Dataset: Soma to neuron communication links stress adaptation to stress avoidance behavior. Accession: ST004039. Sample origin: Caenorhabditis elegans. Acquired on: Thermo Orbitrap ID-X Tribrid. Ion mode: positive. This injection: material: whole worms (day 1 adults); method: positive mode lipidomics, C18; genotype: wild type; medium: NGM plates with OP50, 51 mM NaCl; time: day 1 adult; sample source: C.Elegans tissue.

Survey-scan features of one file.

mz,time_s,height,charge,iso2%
414.2696,1105,1.6e5,-,-
874.7323,1106,7.2e5,1,-
744.6137,1106,6.8e5,1,-
828.6477,1106,4.7e5,1,-
772.6447,1106,3.1e5,-,-
846.6606,1106,3.0e5,1,-
710.6295,1108,1.4e6,1,-
687.5534,1108,3.9e5,-,-
656.5825,1109,5.6e5,1,-
567.5712,1109,4.2e5,-,-
752.6763,1109,3.0e5,-,-
671.5584,1109,1.6e5,-,-
716.6183,1111,5.3e5,-,-
666.6033,1111,5.2e5,-,-
624.5928,1111,4.4e5,-,-
684.6289,1112,1.1e6,1,-
712.6602,1112,4.6e5,1,-
891.7522,1112,3.7e5,1,-
360.2381,1112,3.2e5,-,-
424.2541,1112,1.6e5,-,-
720.6136,1114,2.0e6,1,-
746.6293,1114,1.5e6,1,-
688.6213,1114,8.9e5,-,-
758.6289,1114,6.8e5,1,-
812.6551,1114,6.5e5,1,-
878.6632,1114,6.1e5,1,-
711.6973,1114,5.1e5,-,-
840.6864,1114,3.2e5,1,-
764.6760,1115,1.2e6,1,-
699.5531,1115,1.1e6,1,-
735.6246,1115,5.6e5,-,-
778.6917,1115,5.4e5,-,-
774.6602,1115,4.0e5,1,-
650.6086,1115,3.6e5,-,-
858.6940,1115,3.4e5,1,-
672.6292,1115,2.7e5,-,-
910.6916,1115,2.6e5,1,-
633.5817,1115,2.3e5,-,-
834.6611,1115,1.8e5,1,-
756.6707,1117,1.1e6,1,-
784.7023,1117,9.1e5,1,-
856.7234,1117,5.9e5,-,-
826.7492,1117,3.8e5,-,-
797.6972,1117,2.1e5,-,-
922.7488,1117,2.0e5,1,-
482.2959,1117,1.5e5,-,-
698.6655,1118,1.1e6,1,-
710.6299,1118,9.7e5,1,-
934.7249,1118,2.8e5,-,-
843.7307,1120,6.1e5,1,-
654.6394,1122,1.2e6,1,-
836.6544,1122,9.6e5,1,-
872.6759,1123,1.4e6,1,-
900.7070,1123,4.2e5,1,-
688.6212,1125,1.9e6,1,-
723.7336,1125,1.7e6,1,-
658.6109,1125,1.3e6,1,-
711.6972,1125,1.2e6,1,-
753.7441,1125,9.0e5,1,-
737.7492,1125,8.2e5,-,-
694.6819,1125,7.7e5,1,-
681.6866,1125,7.4e5,1,-
767.7598,1125,4.0e5,1,-
724.6930,1125,3.5e5,-,-
831.7311,1125,3.1e5,1,-
669.6594,1125,2.5e5,-,-
936.7071,1126,1.5e6,1,23
621.5818,1126,6.0e5,1,-
698.6292,1126,4.5e5,-,-
964.7390,1126,3.3e5,1,-
638.6091,1126,3.3e5,-,-
822.6605,1126,1.9e5,1,-
670.5981,1128,1.2e6,1,-
756.6710,1128,8.6e5,-,-
816.6478,1128,6.1e5,1,-
784.6449,1128,5.4e5,1,-
720.6474,1128,5.3e5,-,-
812.6766,1128,2.2e5,-,-
744.7264,1128,1.7e5,-,-
778.6918,1129,1.5e6,1,17
713.5689,1129,1.4e6,1,-
749.6397,1129,9.2e5,1,-
792.7075,1129,6.5e5,1,-
654.6033,1129,2.9e5,-,-
936.7641,1129,2.3e5,1,-
1030.7831,1129,2.2e5,-,-
682.5979,1131,1.7e6,1,-
938.7805,1131,2.5e5,1,-
680.6186,1131,2.5e5,-,-
842.6634,1131,1.9e5,-,-
656.5823,1131,1.9e5,-,-
860.6761,1132,1.0e6,1,-
739.6713,1132,9.8e5,1,14
782.7383,1132,8.3e5,-,-
703.5998,1132,7.7e5,-,-
681.6188,1132,4.2e5,-,-
660.6288,1132,2.2e5,-,-
598.5769,1134,1.7e6,1,-
626.6083,1134,1.6e6,1,-
581.5503,1134,1.5e6,1,-
668.6555,1134,1.0e6,1,-
624.5926,1134,2.8e5,-,-
339.2892,1134,1.7e5,-,-
638.6446,1135,7.6e5,1,-
725.6482,1135,5.8e5,-,-
886.6915,1137,2.0e6,1,20
914.7222,1137,7.3e5,1,-
924.7074,1137,2.1e5,-,-
772.6448,1138,4.6e5,1,-
650.6447,1140,1.6e6,-,-
762.6607,1140,1.6e6,1,14
662.6445,1140,1.0e6,-,-
804.7072,1140,5.6e5,1,-
848.6761,1140,5.0e5,1,15
739.5848,1140,3.7e5,-,-
648.6289,1140,2.7e5,-,-
824.7337,1140,1.7e5,1,-
676.6605,1140,1.7e5,-,-
820.7024,1140,1.5e5,-,-
700.6238,1141,1.8e6,1,-
798.6604,1141,8.6e5,1,26
967.6784,1141,6.9e5,1,-
912.7649,1141,4.2e5,1,-
830.6633,1141,3.0e5,1,-
792.7073,1143,2.0e6,1,16
609.5817,1143,1.9e6,1,-
712.6811,1143,1.0e6,-,-
838.6818,1143,9.1e5,1,-
727.5846,1143,8.6e5,1,-
912.7073,1143,8.1e5,1,-
626.6083,1143,7.4e5,-,-
802.6106,1143,7.3e5,-,-
728.6552,1143,7.3e5,1,-
806.7230,1143,6.8e5,-,-
874.7490,1143,3.6e5,1,-
941.7996,1143,2.7e5,-,-
631.5635,1143,2.7e5,-,-
1018.7835,1143,2.6e5,1,-
868.7377,1143,2.0e5,-,-
725.7491,1144,5.5e5,-,-
716.6552,1144,3.6e5,-,-
478.3010,1144,2.7e5,-,-
668.6189,1144,2.6e5,1,-
660.6265,1144,2.6e5,-,-
422.2748,1144,2.5e5,-,-
454.2646,1144,1.7e5,-,-
766.6916,1146,9.0e5,1,-
688.6237,1146,9.0e5,1,-
780.7065,1146,3.6e5,1,-
378.2486,1146,2.4e5,-,-
460.2905,1146,2.2e5,-,-
476.2853,1146,1.9e5,-,-
724.6452,1147,2.0e6,1,-
642.6031,1147,1.6e6,1,-
874.6915,1147,1.4e6,1,19
607.5658,1147,8.8e5,-,-
647.5586,1147,5.2e5,-,-
701.5689,1147,3.7e5,-,-
768.7067,1147,3.6e5,-,-
903.7268,1147,2.5e5,-,-
686.6442,1147,1.7e5,-,-
812.6546,1149,1.5e6,1,-
702.6369,1149,1.2e6,1,-
864.7649,1149,9.2e5,1,-
725.7130,1149,7.6e5,-,-
628.5875,1149,7.1e5,-,-
767.7596,1149,6.1e5,-,-
836.6759,1149,4.3e5,1,-
848.7334,1149,3.3e5,-,-
781.7753,1149,3.0e5,-,-
840.6858,1149,2.1e5,-,-
674.6445,1150,1.4e6,1,-
760.6447,1150,9.8e5,1,-
702.6757,1150,7.6e5,1,-
744.7227,1150,5.9e5,-,-
632.6338,1150,4.7e5,-,-
737.7493,1150,4.3e5,1,-
684.6137,1150,4.0e5,1,-
810.6599,1150,4.0e5,1,-
758.7389,1150,3.3e5,-,-
788.6763,1150,2.8e5,1,-
652.6243,1150,2.8e5,-,-
596.5975,1150,2.4e5,-,-
715.6709,1150,2.2e5,-,-
657.6191,1150,2.0e5,-,-
734.6625,1152,2.2e5,-,-
862.6918,1153,1.1e6,1,-
856.6788,1153,6.2e5,1,-
782.6445,1153,5.5e5,-,-
927.7838,1153,2.5e5,-,-
924.7649,1153,2.4e5,-,-
834.7185,1153,2.3e5,1,-
792.7075,1155,8.8e5,1,-
727.5846,1155,6.9e5,1,12
763.6553,1155,4.0e5,1,-
694.6344,1155,2.7e5,-,-
967.7570,1156,8.2e5,1,-
943.6786,1156,3.5e5,1,-
979.7502,1156,2.6e5,-,-
522.3273,1156,1.8e5,-,-
